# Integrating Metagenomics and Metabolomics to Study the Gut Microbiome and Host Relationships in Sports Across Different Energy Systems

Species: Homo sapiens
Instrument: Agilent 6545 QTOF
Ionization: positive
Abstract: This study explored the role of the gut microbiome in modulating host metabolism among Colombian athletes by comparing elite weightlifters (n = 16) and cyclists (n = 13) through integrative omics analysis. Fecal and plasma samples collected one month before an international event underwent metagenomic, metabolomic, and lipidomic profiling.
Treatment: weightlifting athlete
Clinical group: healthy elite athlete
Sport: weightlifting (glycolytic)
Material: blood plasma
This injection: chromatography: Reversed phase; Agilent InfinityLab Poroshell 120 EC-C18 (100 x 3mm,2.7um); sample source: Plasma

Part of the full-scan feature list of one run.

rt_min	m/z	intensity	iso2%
0.38	165.055	1.2e3	-
0.44	99.957	1.4e3	-
0.48	102.013	1.7e3	-
0.53	60.996	4.4e3	-
0.53	174.900	1.9e3	-
0.53	102.926	1.5e3	-
0.56	959.966	5.0e3	-
0.59	280.093	6.3e3	-
0.61	412.972	6.8e3	-
0.61	175.119	2.0e3	-
0.63	279.057	5.6e3	-
0.63	146.118	5.2e3	-
0.63	369.009	4.0e3	-
0.63	389.973	3.2e3	-
0.63	225.085	2.5e3	-
0.63	138.054	1.7e3	-
0.63	345.984	1.6e3	-
0.64	485.359	5.0e3	-
0.64	959.197	5.0e3	-
0.64	142.087	4.0e3	-
0.64	135.045	3.1e3	-
0.64	194.118	2.9e3	-
0.64	126.030	2.8e3	-
0.64	241.155	2.6e3	-
0.64	115.070	2.2e3	-
0.64	996.135	2.0e3	-
0.64	258.110	1.9e3	-
0.64	271.090	1.6e3	-
0.64	100.076	1.6e3	-
0.64	405.947	1.5e3	-
0.64	256.066	1.2e3	-
0.66	136.076	6.4e3	-
0.66	682.064	5.7e3	-
0.66	123.044	4.7e3	-
0.66	130.050	3.4e3	-
0.66	141.041	3.3e3	-
0.66	119.049	3.1e3	-
0.66	367.992	2.9e3	-
0.66	101.059	2.8e3	-
0.66	698.035	2.6e3	-
